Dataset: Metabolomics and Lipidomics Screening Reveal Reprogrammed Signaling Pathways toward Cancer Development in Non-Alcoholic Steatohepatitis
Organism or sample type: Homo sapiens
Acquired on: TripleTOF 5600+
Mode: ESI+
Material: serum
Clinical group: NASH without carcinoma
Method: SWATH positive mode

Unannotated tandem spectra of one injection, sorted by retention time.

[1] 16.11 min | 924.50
mz 570.5426 intens 29
mz 678.4001 intens 34
mz 680.3741 intens 25
mz 690.3561 intens 53
mz 692.3815 intens 26
mz 694.3638 intens 26
mz 696.3714 intens 38
mz 750.3376 intens 24
mz 764.3154 intens 40
mz 766.3040 intens 47
mz 770.2972 intens 54
mz 808.2930 intens 42
mz 832.2689 intens 33
mz 842.2441 intens 28
mz 901.3826 intens 37
mz 902.4871 intens 34
mz 903.2332 intens 39
mz 906.2614 intens 59
mz 906.4740 intens 29
mz 907.2856 intens 32
mz 907.4243 intens 54
mz 908.2485 intens 27
mz 908.4199 intens 100
mz 911.3397 intens 37
mz 911.9537 intens 34
mz 912.2522 intens 24
mz 915.3215 intens 24
mz 915.5267 intens 24
mz 916.5054 intens 24
mz 917.3521 intens 24
mz 918.3203 intens 44
mz 920.5157 intens 29
mz 921.4813 intens 61
mz 922.0417 intens 34
mz 922.2105 intens 29
mz 922.3633 intens 24

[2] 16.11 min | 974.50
mz 112.8977 intens 59
mz 528.5462 intens 49
mz 556.2875 intens 45
mz 696.3616 intens 54
mz 766.3289 intens 51
mz 824.2786 intens 56
mz 840.2569 intens 47
mz 844.2282 intens 62
mz 901.1791 intens 64
mz 904.1936 intens 65
mz 914.2324 intens 65
mz 916.1977 intens 52
mz 926.2188 intens 53
mz 952.5167 intens 77
mz 953.3256 intens 79
mz 953.9076 intens 53
mz 954.1544 intens 76
mz 954.7714 intens 53
mz 956.1681 intens 57
mz 959.2970 intens 60
mz 960.1703 intens 100
mz 963.3607 intens 53
mz 967.1823 intens 47
mz 967.5005 intens 47
mz 970.2518 intens 50
mz 972.1470 intens 80

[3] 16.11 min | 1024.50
mz 112.8963 intens 27
mz 187.0861 intens 37
mz 416.2112 intens 47
mz 556.2767 intens 100
mz 692.3799 intens 40
mz 716.3547 intens 46
mz 942.1767 intens 36
mz 944.1582 intens 29
mz 958.1649 intens 30
mz 974.1075 intens 30
mz 976.1360 intens 30
mz 1001.1434 intens 61
mz 1001.2909 intens 48
mz 1003.7770 intens 49
mz 1004.1699 intens 49
mz 1006.0364 intens 49
mz 1006.7456 intens 43
mz 1008.4311 intens 30
mz 1008.4939 intens 46
mz 1008.6823 intens 46
mz 1009.2026 intens 55
mz 1009.5615 intens 46
mz 1010.0748 intens 37
mz 1012.6669 intens 49
mz 1014.0671 intens 37
mz 1014.6653 intens 30
mz 1017.4697 intens 37
mz 1018.4152 intens 37
mz 1018.6754 intens 55
mz 1019.5654 intens 37

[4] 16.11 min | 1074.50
mz 112.8974 intens 53
mz 136.0783 intens 27
mz 416.2168 intens 86
mz 556.2587 intens 39
mz 557.3054 intens 33
mz 692.3910 intens 50
mz 762.3775 intens 32
mz 826.2966 intens 29
mz 898.2672 intens 30
mz 928.2313 intens 31
mz 983.4783 intens 48
mz 1002.1932 intens 48
mz 1018.8080 intens 32
mz 1024.8933 intens 32
mz 1050.5525 intens 41
mz 1051.3011 intens 33
mz 1051.8075 intens 33
mz 1053.4406 intens 49
mz 1054.1741 intens 49
mz 1055.4033 intens 66
mz 1055.5033 intens 57
mz 1056.1479 intens 66
mz 1057.1907 intens 37
mz 1058.7964 intens 33
mz 1061.7072 intens 41
mz 1062.6415 intens 41
mz 1065.3501 intens 33
mz 1066.6571 intens 46
mz 1067.5822 intens 41
mz 1068.6200 intens 50
mz 1068.7637 intens 33
mz 1069.5315 intens 79
mz 1070.0013 intens 100
mz 1070.6251 intens 58
mz 1072.4233 intens 33
mz 1072.9506 intens 33

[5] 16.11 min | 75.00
mz 51.0206 intens 2
mz 53.0008 intens 8
mz 53.0383 intens 4
mz 55.0509 intens 4
mz 56.0498 intens 4
mz 58.0277 intens 2
mz 58.0648 intens 6
mz 59.0484 intens 100
mz 60.0503 intens 10
mz 60.0814 intens 5
mz 61.0363 intens 14
mz 65.0393 intens 3
mz 68.0463 intens 2
mz 69.0438 intens 20
mz 70.0671 intens 4
mz 72.0455 intens 5
mz 72.0801 intens 7

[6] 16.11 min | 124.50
mz 55.0173 intens 4
mz 57.0559 intens 5
mz 58.0297 intens 3
mz 58.0662 intens 64
mz 59.0500 intens 37
mz 59.0737 intens 22
mz 61.0323 intens 6
mz 65.0402 intens 15
mz 67.0541 intens 5
mz 69.0725 intens 5
mz 70.0639 intens 5
mz 72.0826 intens 6
mz 73.0658 intens 11
mz 77.0392 intens 7
mz 78.0340 intens 6
mz 79.0570 intens 12
mz 84.9611 intens 5
mz 91.0576 intens 8
mz 92.0540 intens 3
mz 93.0358 intens 4
mz 100.0748 intens 6
mz 107.0761 intens 5
mz 108.0810 intens 5
mz 109.0098 intens 8
mz 109.0766 intens 10
mz 110.0602 intens 5
mz 112.0753 intens 6
mz 114.0938 intens 7
mz 115.0544 intens 4
mz 116.0598 intens 6
mz 118.0882 intens 100
mz 119.0870 intens 8
mz 120.0849 intens 6
mz 121.0312 intens 14
mz 121.0649 intens 10
mz 122.0957 intens 14

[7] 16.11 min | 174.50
mz 55.0534 intens 18
mz 59.0480 intens 20
mz 65.0378 intens 14
mz 73.0649 intens 19
mz 84.9595 intens 21
mz 91.0544 intens 17
mz 93.0694 intens 16
mz 102.0876 intens 20
mz 105.0700 intens 31
mz 107.0520 intens 21
mz 112.8949 intens 16
mz 115.0559 intens 25
mz 117.0552 intens 16
mz 119.0503 intens 20
mz 120.0787 intens 22
mz 121.0274 intens 19
mz 122.0937 intens 15
mz 128.0647 intens 20
mz 129.0662 intens 19
mz 130.0655 intens 30
mz 131.0874 intens 17
mz 133.0652 intens 20
mz 135.0434 intens 68
mz 135.1017 intens 26
mz 136.0493 intens 16
mz 143.1170 intens 16
mz 149.0214 intens 63
mz 151.1001 intens 19
mz 152.0633 intens 16
mz 157.1015 intens 25
mz 158.0940 intens 22
mz 158.1523 intens 100
mz 162.1074 intens 24
mz 163.0350 intens 27
mz 163.1259 intens 27
mz 170.0958 intens 23

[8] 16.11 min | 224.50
mz 73.0659 intens 12
mz 77.0375 intens 17
mz 79.0534 intens 11
mz 81.0689 intens 14
mz 91.0533 intens 24
mz 93.0712 intens 17
mz 95.0847 intens 11
mz 105.0679 intens 13
mz 111.1161 intens 18
mz 117.0667 intens 14
mz 121.0645 intens 23
mz 129.0674 intens 22
mz 131.0859 intens 14
mz 140.9995 intens 18
mz 146.0552 intens 11
mz 149.0224 intens 100
mz 150.0251 intens 14
mz 159.0629 intens 30
mz 161.0923 intens 11
mz 165.0550 intens 30
mz 173.0942 intens 12
mz 174.0898 intens 12
mz 177.0552 intens 16
mz 177.1288 intens 12
mz 181.0713 intens 11
mz 195.1286 intens 18
mz 203.0567 intens 16
mz 203.1467 intens 14
mz 205.1554 intens 67
mz 207.1712 intens 19
mz 210.1153 intens 11
mz 214.2499 intens 27
mz 217.1108 intens 32
mz 219.1744 intens 13
mz 220.1766 intens 35
mz 222.1121 intens 14

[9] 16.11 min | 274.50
mz 57.0709 intens 3
mz 119.0509 intens 3
mz 119.0871 intens 3
mz 121.0298 intens 3
mz 121.1019 intens 2
mz 125.0022 intens 2
mz 131.0860 intens 2
mz 133.1024 intens 3
mz 135.1216 intens 2
mz 143.0878 intens 2
mz 145.1020 intens 2
mz 147.1175 intens 3
mz 149.0254 intens 100
mz 150.0293 intens 12
mz 157.1017 intens 2
mz 159.1203 intens 2
mz 161.1353 intens 2
mz 173.1342 intens 2
mz 179.1071 intens 2
mz 185.1371 intens 2
mz 197.1328 intens 2
mz 199.1516 intens 3
mz 201.0491 intens 3
mz 201.1672 intens 2
mz 205.0876 intens 7
mz 213.1675 intens 2
mz 225.1741 intens 2
mz 240.1903 intens 3
mz 253.1949 intens 2
mz 255.2130 intens 26
mz 256.3022 intens 12
mz 257.3065 intens 2
mz 258.1116 intens 3
mz 258.2797 intens 2
mz 262.1448 intens 2
mz 270.2808 intens 4

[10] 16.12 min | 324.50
mz 112.8970 intens 9
mz 119.0875 intens 7
mz 121.1019 intens 10
mz 131.0860 intens 7
mz 133.1030 intens 17
mz 143.0858 intens 10
mz 147.1181 intens 12
mz 157.1036 intens 7
mz 159.1183 intens 8
mz 161.1321 intens 9
mz 171.1165 intens 8
mz 173.1336 intens 12
mz 185.1354 intens 7
mz 199.1499 intens 18
mz 200.1560 intens 7
mz 240.1911 intens 9
mz 255.2129 intens 85
mz 256.2174 intens 22
mz 279.2344 intens 7
mz 283.2040 intens 19
mz 301.1429 intens 7
mz 301.2196 intens 100
mz 302.2215 intens 37
mz 302.3080 intens 30
mz 303.2179 intens 7
mz 307.2498 intens 9
mz 309.1852 intens 7
mz 310.2346 intens 7
mz 312.3263 intens 14
mz 314.3464 intens 17
mz 317.1199 intens 10
mz 317.2501 intens 44
mz 318.2530 intens 13
mz 318.3001 intens 8
mz 320.2989 intens 34
mz 321.3025 intens 8

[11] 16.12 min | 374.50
mz 105.0689 intens 8
mz 112.8959 intens 10
mz 117.0692 intens 7
mz 119.0491 intens 49
mz 133.0991 intens 12
mz 135.1042 intens 15
mz 149.0247 intens 28
mz 161.1312 intens 8
mz 177.1208 intens 11
mz 199.1451 intens 8
mz 248.2025 intens 10
mz 255.2105 intens 9
mz 262.2191 intens 16
mz 267.0060 intens 9
mz 267.1248 intens 31
mz 329.1783 intens 18
mz 337.2421 intens 9
mz 341.0912 intens 10
mz 351.1964 intens 14
mz 352.1844 intens 9
mz 353.2133 intens 38
mz 355.0757 intens 15
mz 355.2112 intens 10
mz 355.2660 intens 100
mz 356.2686 intens 27
mz 357.1908 intens 12
mz 357.2702 intens 12
mz 361.1263 intens 8
mz 362.3286 intens 19
mz 365.1407 intens 12
mz 365.2852 intens 20
mz 366.2740 intens 10
mz 369.2068 intens 9
mz 370.2915 intens 18
mz 371.3004 intens 8
mz 372.2304 intens 8

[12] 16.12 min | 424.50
mz 112.8956 intens 12
mz 114.8929 intens 8
mz 119.0493 intens 49
mz 131.0735 intens 8
mz 133.0956 intens 12
mz 149.0214 intens 9
mz 171.1364 intens 9
mz 185.1189 intens 12
mz 221.0817 intens 8
mz 249.1122 intens 9
mz 267.1236 intens 63
mz 337.2600 intens 9
mz 355.2648 intens 100
mz 356.2610 intens 20
mz 357.2792 intens 12
mz 373.2739 intens 35
mz 374.2824 intens 10
mz 379.2986 intens 10
mz 387.1842 intens 23
mz 397.3150 intens 36
mz 398.3103 intens 17
mz 403.1676 intens 15
mz 405.2032 intens 9
mz 407.2357 intens 9
mz 408.3047 intens 18
mz 409.1624 intens 84
mz 409.3450 intens 12
mz 410.1695 intens 18
mz 411.1883 intens 18
mz 413.1311 intens 10
mz 413.2702 intens 26
mz 414.2539 intens 16
mz 415.3243 intens 19
mz 416.3209 intens 12
mz 419.2286 intens 18
mz 420.2249 intens 9

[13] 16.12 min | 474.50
mz 104.1086 intens 19
mz 112.8964 intens 11
mz 127.0762 intens 22
mz 147.0691 intens 15
mz 184.0744 intens 100
mz 185.0769 intens 10
mz 221.0853 intens 16
mz 222.0887 intens 9
mz 281.0503 intens 9
mz 295.1061 intens 10
mz 297.0894 intens 8
mz 311.2626 intens 10
mz 341.0155 intens 30
mz 342.0158 intens 15
mz 369.1251 intens 14
mz 429.0986 intens 22
mz 430.0878 intens 12
mz 445.1153 intens 49
mz 446.1185 intens 24
mz 452.2906 intens 12
mz 453.1625 intens 12
mz 454.3302 intens 33
mz 455.3253 intens 21
mz 456.3344 intens 9
mz 457.2722 intens 8
mz 459.1658 intens 15
mz 459.2429 intens 10
mz 461.2411 intens 9
mz 462.1385 intens 11
mz 464.3603 intens 19
mz 465.2396 intens 9
mz 466.2199 intens 10
mz 467.1786 intens 14
mz 469.1383 intens 9
mz 471.2890 intens 12
mz 472.2782 intens 12

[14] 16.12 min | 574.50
mz 104.1086 intens 13
mz 112.8960 intens 6
mz 147.0622 intens 4
mz 184.0748 intens 4
mz 221.0917 intens 9
mz 497.2031 intens 16
mz 498.2154 intens 5
mz 499.2192 intens 6
mz 518.3365 intens 10
mz 551.2365 intens 14
mz 553.2304 intens 6
mz 553.3727 intens 7
mz 554.1827 intens 5
mz 555.3821 intens 9
mz 556.2817 intens 100
mz 557.2858 intens 38
mz 558.2830 intens 15
mz 559.2988 intens 11
mz 560.2027 intens 6
mz 560.2607 intens 4
mz 561.2871 intens 4
mz 562.3242 intens 12
mz 563.4146 intens 5
mz 564.3601 intens 7
mz 565.3636 intens 5
mz 566.4189 intens 6
mz 567.1782 intens 5
mz 567.2371 intens 6
mz 567.4252 intens 6
mz 568.2646 intens 4
mz 568.3866 intens 4
mz 569.2691 intens 7
mz 569.3146 intens 5
mz 569.4128 intens 8
mz 571.3683 intens 9
mz 572.3929 intens 15

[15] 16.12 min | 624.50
mz 221.0862 intens 16
mz 266.9984 intens 8
mz 281.0502 intens 15
mz 282.0547 intens 10
mz 295.1073 intens 8
mz 320.7109 intens 6
mz 355.0700 intens 63
mz 356.0696 intens 25
mz 357.0694 intens 20
mz 358.0631 intens 6
mz 415.0445 intens 7
mz 468.5727 intens 7
mz 490.0711 intens 8
mz 561.2839 intens 6
mz 604.3757 intens 10
mz 605.2307 intens 7
mz 608.3136 intens 8
mz 609.3170 intens 15
mz 610.1812 intens 100
mz 611.1851 intens 78
mz 611.2779 intens 9
mz 612.1808 intens 52
mz 612.2671 intens 8
mz 612.3428 intens 8
mz 613.1796 intens 22
mz 614.1870 intens 6
mz 615.2935 intens 10
mz 616.1832 intens 10
mz 616.3141 intens 7
mz 616.4348 intens 33
mz 619.2433 intens 7
mz 619.3829 intens 7
mz 620.1714 intens 6
mz 620.3573 intens 9
mz 620.3941 intens 8
mz 621.2621 intens 6

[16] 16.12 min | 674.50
mz 221.0820 intens 24
mz 281.0507 intens 21
mz 301.2153 intens 30
mz 336.6897 intens 23
mz 338.6912 intens 35
mz 341.0165 intens 49
mz 342.0168 intens 21
mz 355.0675 intens 34
mz 357.0664 intens 21
mz 357.1796 intens 35
mz 429.0889 intens 100
mz 430.0910 intens 30
mz 431.0911 intens 22
mz 472.5732 intens 34
mz 532.2749 intens 35
mz 640.3079 intens 28
mz 643.4307 intens 38
mz 651.4009 intens 42
mz 653.3376 intens 32
mz 654.2869 intens 27
mz 655.2201 intens 25
mz 657.3414 intens 50
mz 660.4507 intens 61
mz 661.2418 intens 26
mz 661.3242 intens 29
mz 661.4572 intens 45
mz 664.3676 intens 22
mz 665.4201 intens 34
mz 666.3813 intens 23

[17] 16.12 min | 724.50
mz 112.8962 intens 5
mz 184.0746 intens 70
mz 185.0753 intens 6
mz 262.7621 intens 6
mz 320.7261 intens 5
mz 336.6938 intens 7
mz 425.1280 intens 5
mz 529.2159 intens 4
mz 542.5048 intens 9
mz 648.4423 intens 5
mz 668.4661 intens 5
mz 682.4246 intens 7
mz 682.4877 intens 5
mz 683.4589 intens 11
mz 687.4417 intens 7
mz 701.3819 intens 11
mz 702.4305 intens 8
mz 703.2650 intens 5
mz 703.5792 intens 100
mz 704.4719 intens 15
mz 704.5800 intens 29
mz 705.3530 intens 5
mz 705.4847 intens 9
mz 705.5845 intens 16
mz 706.1525 intens 5
mz 707.3661 intens 6
mz 709.4146 intens 6
mz 711.3591 intens 6
mz 717.3622 intens 5
mz 721.3883 intens 10
mz 722.4224 intens 19

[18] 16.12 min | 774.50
mz 112.8952 intens 22
mz 184.0760 intens 81
mz 409.1635 intens 58
mz 410.1597 intens 21
mz 425.1425 intens 28
mz 718.4865 intens 16
mz 735.4371 intens 18
mz 743.4344 intens 27
mz 756.5566 intens 34
mz 757.5674 intens 26
mz 758.2263 intens 81
mz 758.5868 intens 41
mz 759.2141 intens 47
mz 759.3598 intens 29
mz 760.2272 intens 35
mz 760.5861 intens 100
mz 761.2198 intens 26
mz 761.5867 intens 43
mz 762.2734 intens 19
mz 762.4896 intens 28
mz 763.5551 intens 19
mz 765.3763 intens 21
mz 766.3729 intens 16
mz 767.4311 intens 20
mz 768.4585 intens 23
mz 768.5686 intens 21
mz 769.4308 intens 63
mz 770.4269 intens 36

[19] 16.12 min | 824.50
mz 112.8980 intens 11
mz 184.0747 intens 20
mz 425.1408 intens 100
mz 426.1416 intens 28
mz 427.1353 intens 22
mz 428.1438 intens 14
mz 429.1905 intens 11
mz 429.2456 intens 17
mz 430.2470 intens 11
mz 528.5649 intens 14
mz 582.5025 intens 15
mz 676.4183 intens 18
mz 680.4036 intens 16
mz 740.5263 intens 15
mz 741.5181 intens 15
mz 785.4550 intens 17
mz 801.5203 intens 17
mz 802.3658 intens 28
mz 804.4733 intens 13
mz 805.4506 intens 32
mz 806.5635 intens 79
mz 807.5714 intens 77
mz 809.3091 intens 13
mz 810.5912 intens 19
mz 812.4619 intens 22
mz 813.4802 intens 33
mz 813.5353 intens 19
mz 815.5974 intens 24
mz 816.8469 intens 13
mz 817.4531 intens 16
mz 819.5103 intens 18
mz 822.3255 intens 17
mz 822.4470 intens 15
mz 822.5289 intens 23

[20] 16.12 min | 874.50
mz 112.8968 intens 40
mz 546.5042 intens 68
mz 574.2557 intens 37
mz 589.3214 intens 33
mz 604.5022 intens 36
mz 616.4504 intens 29
mz 618.4406 intens 48
mz 650.5126 intens 45
mz 658.4557 intens 30
mz 662.4443 intens 35
mz 666.4673 intens 30
mz 676.4183 intens 48
mz 678.4232 intens 31
mz 708.3604 intens 41
mz 710.3531 intens 31
mz 736.3676 intens 48
mz 852.1083 intens 34
mz 852.4553 intens 54
mz 857.5093 intens 100
mz 858.0259 intens 43
mz 859.3563 intens 34
mz 860.4765 intens 51
mz 860.6422 intens 51
mz 861.4025 intens 63
mz 863.3894 intens 34
mz 863.4161 intens 34
mz 864.3839 intens 75
mz 864.4792 intens 35
mz 865.3981 intens 46
mz 865.4913 intens 51
mz 865.8993 intens 34
mz 867.4043 intens 34
mz 868.4902 intens 69
mz 870.5184 intens 46
mz 871.4583 intens 52
mz 872.4316 intens 52

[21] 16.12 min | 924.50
mz 112.8939 intens 45
mz 556.2837 intens 47
mz 590.4635 intens 41
mz 602.4932 intens 41
mz 622.4344 intens 71
mz 636.4033 intens 58
mz 674.3970 intens 44
mz 676.3943 intens 49
mz 678.4039 intens 68
mz 692.3897 intens 58
mz 698.3848 intens 55
mz 750.3235 intens 46
mz 766.3134 intens 55
mz 768.3210 intens 44
mz 770.2921 intens 52
mz 778.2880 intens 44
mz 824.2877 intens 42
mz 826.2421 intens 51
mz 873.3245 intens 56
mz 882.2615 intens 56
mz 884.2195 intens 100
mz 902.3763 intens 38
mz 903.4443 intens 38
mz 906.8177 intens 44
mz 907.2576 intens 38
mz 907.4314 intens 95
mz 908.4072 intens 44
mz 908.4685 intens 38
mz 909.4230 intens 67
mz 910.2781 intens 51
mz 910.3629 intens 38
mz 911.4249 intens 44
mz 915.4198 intens 38
mz 917.5318 intens 44
mz 918.4771 intens 41
mz 921.4503 intens 61

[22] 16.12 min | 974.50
mz 112.8929 intens 51
mz 472.5672 intens 75
mz 557.2896 intens 41
mz 560.4880 intens 49
mz 676.4102 intens 48
mz 690.3845 intens 36
mz 698.3850 intens 49
mz 708.3416 intens 61
mz 752.3480 intens 44
mz 828.2648 intens 77
mz 844.2217 intens 84
mz 918.1307 intens 49
mz 924.2343 intens 49
mz 926.4724 intens 42
mz 951.4471 intens 50
mz 953.4224 intens 57
mz 954.1649 intens 71
mz 956.1592 intens 40
mz 956.7054 intens 100
mz 957.2122 intens 50
mz 958.0469 intens 57
mz 958.5409 intens 54
mz 960.1627 intens 68
mz 960.4832 intens 54
mz 961.6520 intens 43
mz 962.1605 intens 79
mz 962.3260 intens 43
mz 964.2935 intens 57
mz 966.1592 intens 43
mz 966.5060 intens 36
mz 967.1422 intens 43
mz 970.0787 intens 36
mz 971.0372 intens 43
mz 971.4515 intens 43
mz 971.8168 intens 65
mz 974.5130 intens 43

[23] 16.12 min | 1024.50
mz 112.8969 intens 56
mz 288.1590 intens 56
mz 416.2225 intens 75
mz 557.2886 intens 43
mz 744.8984 intens 60
mz 962.1519 intens 46
mz 970.1425 intens 45
mz 976.1255 intens 46
mz 1002.5895 intens 46
mz 1003.0210 intens 77
mz 1003.4993 intens 69
mz 1003.6904 intens 46
mz 1004.5134 intens 100
mz 1007.4875 intens 62
mz 1008.2334 intens 54
mz 1008.5436 intens 93
mz 1009.5458 intens 81
mz 1013.3162 intens 70
mz 1013.6545 intens 43
mz 1015.3986 intens 46
mz 1017.4816 intens 70
mz 1019.1393 intens 46
mz 1019.5578 intens 70
mz 1020.0756 intens 47
mz 1022.6812 intens 54

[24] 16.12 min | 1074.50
mz 112.8978 intens 32
mz 416.2159 intens 47
mz 418.2317 intens 17
mz 556.2943 intens 36
mz 702.3407 intens 23
mz 908.2606 intens 44
mz 942.1458 intens 26
mz 978.1755 intens 75
mz 996.3387 intens 22
mz 1013.9186 intens 22
mz 1051.6462 intens 45
mz 1052.3887 intens 22
mz 1053.5756 intens 39
mz 1054.6923 intens 22
mz 1057.6448 intens 25
mz 1058.0521 intens 28
mz 1058.2175 intens 22
mz 1058.5942 intens 100
mz 1059.7605 intens 44
mz 1060.8285 intens 22
mz 1061.3022 intens 45
mz 1061.6989 intens 45
mz 1062.5623 intens 28
mz 1062.6921 intens 45
mz 1063.5950 intens 50
mz 1063.6729 intens 34
mz 1064.1381 intens 61
mz 1066.4012 intens 22
mz 1066.5765 intens 28
mz 1068.3483 intens 42
mz 1068.6299 intens 33
mz 1069.5857 intens 22
mz 1071.7631 intens 73

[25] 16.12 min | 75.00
mz 51.0200 intens 1
mz 53.0023 intens 13
mz 53.0377 intens 6
mz 55.0543 intens 3
mz 57.0351 intens 2
mz 57.0585 intens 2
mz 59.0491 intens 100
mz 60.0429 intens 6
mz 60.0545 intens 2
mz 60.0798 intens 7
mz 61.0345 intens 7
mz 65.0389 intens 1
mz 69.0448 intens 13
mz 70.0632 intens 9
mz 72.0426 intens 4
mz 72.0822 intens 3

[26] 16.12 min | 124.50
mz 56.0494 intens 3
mz 57.0675 intens 3
mz 58.0647 intens 69
mz 59.0499 intens 31
mz 59.0728 intens 24
mz 60.0790 intens 3
mz 61.0361 intens 4
mz 65.0380 intens 18
mz 69.0374 intens 4
mz 70.0634 intens 4
mz 72.0814 intens 15
mz 73.0652 intens 13
mz 74.0630 intens 5
mz 77.0386 intens 9
mz 79.0548 intens 4
mz 81.0675 intens 5
mz 91.0547 intens 8
mz 92.0486 intens 6
mz 93.0354 intens 11
mz 95.0907 intens 3
mz 100.0765 intens 4
mz 101.0391 intens 3
mz 106.0649 intens 5
mz 107.0665 intens 7
mz 109.0069 intens 4
mz 109.0214 intens 5
mz 110.0110 intens 4
mz 112.8948 intens 3
mz 114.0928 intens 5
mz 115.0534 intens 5
mz 118.0857 intens 100
mz 119.0838 intens 3
mz 120.0831 intens 10
mz 121.0292 intens 17
mz 121.0775 intens 6
mz 122.0988 intens 8

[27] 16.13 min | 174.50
mz 55.0539 intens 12
mz 73.0631 intens 16
mz 77.0374 intens 14
mz 84.9603 intens 17
mz 89.0601 intens 17
mz 91.0552 intens 16
mz 93.0618 intens 19
mz 95.0833 intens 12
mz 102.0894 intens 18
mz 105.0698 intens 17
mz 107.0482 intens 22
mz 112.8976 intens 12
mz 128.0623 intens 13
mz 130.0646 intens 12
mz 132.0840 intens 14
mz 133.0663 intens 21
mz 133.0954 intens 14
mz 135.0434 intens 51
mz 135.1030 intens 14
mz 142.9978 intens 14
mz 149.0226 intens 60
mz 149.1148 intens 11
mz 150.0295 intens 12
mz 152.0659 intens 12
mz 156.0763 intens 15
mz 157.0880 intens 19
mz 158.0986 intens 28
mz 158.1549 intens 100
mz 159.0735 intens 13
mz 161.0905 intens 22
mz 162.1075 intens 15
mz 163.0411 intens 15
mz 163.1297 intens 16
mz 170.0979 intens 20
mz 171.1085 intens 14
mz 172.1000 intens 14

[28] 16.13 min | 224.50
mz 55.0558 intens 12
mz 69.0698 intens 21
mz 73.0654 intens 21
mz 77.0381 intens 14
mz 91.0567 intens 16
mz 93.0708 intens 24
mz 118.0674 intens 15
mz 119.0500 intens 14
mz 119.0865 intens 12
mz 121.0297 intens 19
mz 128.0603 intens 17
mz 129.0690 intens 29
mz 140.9996 intens 13
mz 145.1011 intens 15
mz 149.0239 intens 100
mz 159.0666 intens 30
mz 165.0555 intens 37
mz 177.0560 intens 21
mz 177.1283 intens 13
mz 181.1557 intens 12
mz 185.1376 intens 13
mz 194.0831 intens 16
mz 195.1058 intens 17
mz 203.0626 intens 14
mz 203.1396 intens 14
mz 205.1573 intens 61
mz 206.1595 intens 12
mz 207.1695 intens 27
mz 211.1716 intens 14
mz 214.0914 intens 12
mz 214.2545 intens 15
mz 215.1496 intens 15
mz 217.1087 intens 35
mz 218.1647 intens 23
mz 220.1855 intens 30
mz 222.1147 intens 15

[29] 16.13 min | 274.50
mz 57.0701 intens 3
mz 119.0500 intens 5
mz 119.0853 intens 3
mz 121.0289 intens 3
mz 121.0994 intens 3
mz 123.1184 intens 2
mz 129.0704 intens 2
mz 131.0841 intens 3
mz 133.0967 intens 5
mz 147.1139 intens 4
mz 149.0230 intens 100
mz 150.0256 intens 12
mz 151.1108 intens 2
mz 157.1026 intens 3
mz 159.1143 intens 3
mz 161.1316 intens 3
mz 171.1153 intens 2
mz 173.1323 intens 4
mz 185.1315 intens 2
mz 193.1225 intens 4
mz 199.1468 intens 5
mz 201.0449 intens 3
mz 205.0843 intens 7
mz 212.1547 intens 2
mz 225.1644 intens 2
mz 240.1830 intens 2
mz 245.1560 intens 2
mz 254.2424 intens 3
mz 255.2093 intens 40
mz 256.2995 intens 19
mz 257.3007 intens 3
mz 258.1057 intens 2
mz 258.2794 intens 4
mz 265.1870 intens 3
mz 270.2755 intens 4
mz 270.3176 intens 2

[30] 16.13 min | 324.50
mz 112.8951 intens 10
mz 119.0843 intens 9
mz 121.0997 intens 8
mz 131.0841 intens 7
mz 133.0984 intens 17
mz 135.1153 intens 8
mz 143.0825 intens 10
mz 145.1001 intens 7
mz 147.1161 intens 16
mz 159.1155 intens 8
mz 161.1306 intens 9
mz 171.1166 intens 11
mz 173.1307 intens 15
mz 185.1332 intens 8
mz 193.1232 intens 8
mz 199.1465 intens 18
mz 240.1870 intens 12
mz 255.2093 intens 100
mz 256.2128 intens 26
mz 279.2334 intens 11
mz 283.2033 intens 23
mz 284.2032 intens 7
mz 301.2168 intens 99
mz 302.2199 intens 36
mz 302.3025 intens 26
mz 303.2177 intens 8
mz 310.2405 intens 7
mz 312.3255 intens 14
mz 314.3399 intens 15
mz 315.3446 intens 8
mz 317.1151 intens 7
mz 317.2471 intens 28
mz 318.2951 intens 9
mz 319.3007 intens 7
mz 320.2934 intens 32
mz 321.2976 intens 8

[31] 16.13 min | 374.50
mz 105.0684 intens 7
mz 112.8940 intens 10
mz 114.8912 intens 8
mz 119.0480 intens 38
mz 129.0524 intens 10
mz 135.1065 intens 13
mz 149.0225 intens 21
mz 159.1163 intens 8
mz 161.1296 intens 7
mz 199.9227 intens 7
mz 248.1967 intens 15
mz 266.9984 intens 9
mz 267.1230 intens 14
mz 268.1277 intens 8
mz 319.2458 intens 7
mz 329.1751 intens 18
mz 341.0922 intens 8
mz 351.1980 intens 10
mz 353.1679 intens 7
mz 353.2085 intens 25
mz 354.2357 intens 7
mz 355.0720 intens 8
mz 355.2631 intens 100
mz 356.2634 intens 28
mz 357.0793 intens 8
mz 357.1739 intens 9
mz 358.2747 intens 14
mz 362.3309 intens 13
mz 365.1548 intens 9
mz 365.2088 intens 9
mz 365.2773 intens 17
mz 366.2810 intens 10
mz 369.2611 intens 7
mz 370.2945 intens 9
mz 371.2227 intens 7
mz 372.2982 intens 10

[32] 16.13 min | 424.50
mz 112.8954 intens 19
mz 114.8935 intens 13
mz 119.0492 intens 72
mz 149.0234 intens 13
mz 185.1193 intens 18
mz 207.0323 intens 11
mz 267.1253 intens 59
mz 295.1058 intens 12
mz 339.2638 intens 11
mz 341.0170 intens 11
mz 355.2650 intens 87
mz 356.2691 intens 29
mz 373.2818 intens 35
mz 379.3026 intens 17
mz 381.2886 intens 16
mz 387.1811 intens 28
mz 397.3108 intens 60
mz 398.3183 intens 18
mz 402.2486 intens 13
mz 403.2621 intens 11
mz 404.2783 intens 14
mz 405.1981 intens 21
mz 407.2050 intens 16
mz 408.3111 intens 28
mz 409.1626 intens 100
mz 409.2822 intens 11
mz 410.1670 intens 36
mz 410.3336 intens 12
mz 411.2777 intens 11
mz 413.2644 intens 33
mz 415.2399 intens 32
mz 415.3232 intens 25
mz 416.3387 intens 15
mz 417.2067 intens 21
mz 420.2453 intens 12
mz 421.1899 intens 15

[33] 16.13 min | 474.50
mz 104.1073 intens 16
mz 112.8951 intens 11
mz 114.8947 intens 8
mz 127.0757 intens 26
mz 147.0686 intens 13
mz 184.0729 intens 100
mz 221.0835 intens 15
mz 281.0521 intens 14
mz 295.1069 intens 13
mz 336.6910 intens 12
mz 341.0181 intens 37
mz 342.0258 intens 13
mz 343.0127 intens 8
mz 369.1180 intens 8
mz 413.2615 intens 9
mz 427.3203 intens 9
mz 429.0911 intens 27
mz 430.0864 intens 13
mz 445.1227 intens 37
mz 446.1203 intens 20
mz 446.3502 intens 16
mz 447.1152 intens 10
mz 453.1740 intens 13
mz 454.1719 intens 14
mz 454.3268 intens 40
mz 455.3297 intens 22
mz 456.2564 intens 9
mz 459.1636 intens 10
mz 459.2614 intens 10
mz 460.2701 intens 10
mz 461.2611 intens 10
mz 463.1552 intens 8
mz 464.3538 intens 28
mz 467.1892 intens 9
mz 471.2820 intens 12
mz 472.2884 intens 17

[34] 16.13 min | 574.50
mz 104.1068 intens 11
mz 199.1671 intens 4
mz 336.6877 intens 5
mz 497.2020 intens 29
mz 498.2086 intens 5
mz 499.2082 intens 6
mz 521.2012 intens 9
mz 535.2032 intens 4
mz 551.2425 intens 5
mz 552.2429 intens 9
mz 552.3732 intens 6
mz 553.2391 intens 6
mz 555.3011 intens 5
mz 555.3782 intens 6
mz 556.2774 intens 100
mz 557.2814 intens 30
mz 558.2808 intens 21
mz 560.2991 intens 8
mz 561.2146 intens 4
mz 561.3251 intens 8
mz 562.3301 intens 19
mz 563.3381 intens 14
mz 564.3280 intens 8
mz 565.2047 intens 5
mz 567.2727 intens 8
mz 569.2506 intens 5
mz 570.2914 intens 5
mz 571.2981 intens 6
mz 572.4037 intens 9

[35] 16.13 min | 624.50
mz 147.0662 intens 7
mz 199.1656 intens 7
mz 221.0831 intens 19
mz 260.7603 intens 6
mz 266.9988 intens 10
mz 281.0527 intens 13
mz 336.6958 intens 6
mz 338.6888 intens 9
mz 355.0681 intens 67
mz 356.0681 intens 28
mz 357.0641 intens 16
mz 358.0750 intens 6
mz 415.0349 intens 6
mz 489.0528 intens 5
mz 556.2761 intens 11
mz 557.2720 intens 6
mz 599.4225 intens 6
mz 605.3664 intens 6
mz 607.3782 intens 10
mz 608.2527 intens 7
mz 608.4138 intens 6
mz 609.2750 intens 8
mz 609.3492 intens 8
mz 610.1790 intens 100
mz 610.3767 intens 6
mz 611.1841 intens 56
mz 612.1786 intens 41
mz 612.4428 intens 6
mz 613.1971 intens 14
mz 614.1855 intens 13
mz 614.4226 intens 7
mz 616.1579 intens 7
mz 616.4236 intens 14
mz 617.2161 intens 7
mz 617.4111 intens 7
mz 621.3462 intens 6

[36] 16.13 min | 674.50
mz 184.0759 intens 27
mz 207.0375 intens 25
mz 221.0828 intens 32
mz 260.7589 intens 28
mz 301.2194 intens 64
mz 341.0129 intens 68
mz 355.0706 intens 55
mz 357.0697 intens 25
mz 357.1848 intens 33
mz 400.9909 intens 37
mz 409.1573 intens 51
mz 429.0874 intens 100
mz 430.0891 intens 54
mz 431.0809 intens 54
mz 470.5657 intens 37
mz 581.2977 intens 26
mz 643.4188 intens 43
mz 651.4261 intens 47
mz 653.3601 intens 61
mz 654.3649 intens 24
mz 656.4189 intens 39
mz 657.3625 intens 35
mz 659.4840 intens 23
mz 660.3362 intens 63
mz 660.4388 intens 43
mz 661.2580 intens 39
mz 661.3289 intens 27
mz 661.4460 intens 75
mz 663.4158 intens 35
mz 664.2173 intens 27
mz 664.4164 intens 47
mz 665.3121 intens 32
mz 665.4276 intens 28
mz 667.3450 intens 24
mz 669.3339 intens 24
mz 671.3358 intens 40

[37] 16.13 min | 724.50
mz 112.8956 intens 5
mz 114.8932 intens 5
mz 177.1104 intens 5
mz 184.0737 intens 61
mz 199.1734 intens 6
mz 336.6936 intens 5
mz 338.6954 intens 5
mz 408.3060 intens 5
mz 409.1546 intens 8
mz 425.1356 intens 28
mz 426.1308 intens 6
mz 429.2575 intens 7
mz 556.2762 intens 9
mz 678.4066 intens 5
mz 682.4513 intens 10
mz 683.4805 intens 6
mz 687.4725 intens 7
mz 701.3713 intens 8
mz 701.5530 intens 12
mz 702.4061 intens 7
mz 703.4346 intens 12
mz 703.5765 intens 100
mz 704.4816 intens 17
mz 704.5723 intens 46
mz 705.1276 intens 7
mz 705.4880 intens 9
mz 705.5823 intens 11
mz 708.4538 intens 5
mz 709.3907 intens 12
mz 715.3641 intens 6
mz 717.3017 intens 6
mz 719.4365 intens 6
mz 720.5176 intens 5

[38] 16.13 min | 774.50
mz 112.8972 intens 23
mz 184.0740 intens 100
mz 336.6968 intens 19
mz 409.1617 intens 43
mz 739.4805 intens 20
mz 751.3686 intens 20
mz 752.3777 intens 24
mz 753.4385 intens 19
mz 754.4581 intens 22
mz 755.3720 intens 28
mz 756.5447 intens 27
mz 757.5345 intens 31
mz 758.2308 intens 76
mz 758.5794 intens 30
mz 759.2253 intens 47
mz 759.5811 intens 24
mz 760.2237 intens 33
mz 760.5803 intens 85
mz 761.5874 intens 29
mz 762.4498 intens 20
mz 762.5598 intens 36
mz 764.3607 intens 47
mz 765.3768 intens 46
mz 766.3810 intens 20
mz 767.4409 intens 25
mz 768.5618 intens 26
mz 769.4338 intens 58
mz 770.4435 intens 28
mz 771.4240 intens 27
mz 772.4332 intens 24
mz 772.5435 intens 28

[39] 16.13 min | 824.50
mz 112.8958 intens 12
mz 184.0747 intens 30
mz 409.1712 intens 13
mz 425.1373 intens 100
mz 426.1334 intens 36
mz 429.2447 intens 25
mz 472.5624 intens 13
mz 526.5153 intens 20
mz 687.5482 intens 16
mz 690.3861 intens 18
mz 802.3995 intens 15
mz 803.2958 intens 20
mz 805.4700 intens 42
mz 806.5717 intens 68
mz 807.5485 intens 28
mz 808.5589 intens 17
mz 809.3716 intens 16
mz 810.5709 intens 42
mz 812.5991 intens 24
mz 813.4412 intens 20
mz 814.4694 intens 22
mz 815.3523 intens 13
mz 815.4474 intens 22
mz 816.4038 intens 13
mz 817.4070 intens 12
mz 817.6443 intens 24
mz 818.5007 intens 18
mz 819.3867 intens 15
mz 819.5327 intens 24
mz 820.4411 intens 18
mz 820.5301 intens 26
mz 821.3528 intens 13

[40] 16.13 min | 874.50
mz 425.1364 intens 35
mz 472.5744 intens 33
mz 484.5342 intens 46
mz 489.2741 intens 25
mz 522.5135 intens 34
mz 542.5206 intens 42
mz 544.5055 intens 26
mz 556.2684 intens 71
mz 586.4913 intens 34
mz 602.4709 intens 32
mz 604.4703 intens 56
mz 608.4582 intens 32
mz 645.5443 intens 29
mz 648.5038 intens 53
mz 656.4442 intens 48
mz 657.4467 intens 31
mz 660.4224 intens 36
mz 664.4389 intens 53
mz 678.3918 intens 34
mz 680.3823 intens 27
mz 684.4112 intens 69
mz 718.3649 intens 25
mz 720.3496 intens 25
mz 817.4222 intens 38
mz 851.4588 intens 44
mz 852.5470 intens 38
mz 853.8564 intens 49
mz 855.4606 intens 77
mz 857.4877 intens 28
mz 858.4270 intens 44
mz 858.6147 intens 44
mz 863.4006 intens 100
mz 864.3797 intens 28
mz 865.4260 intens 44
mz 867.4630 intens 28
mz 868.8873 intens 39
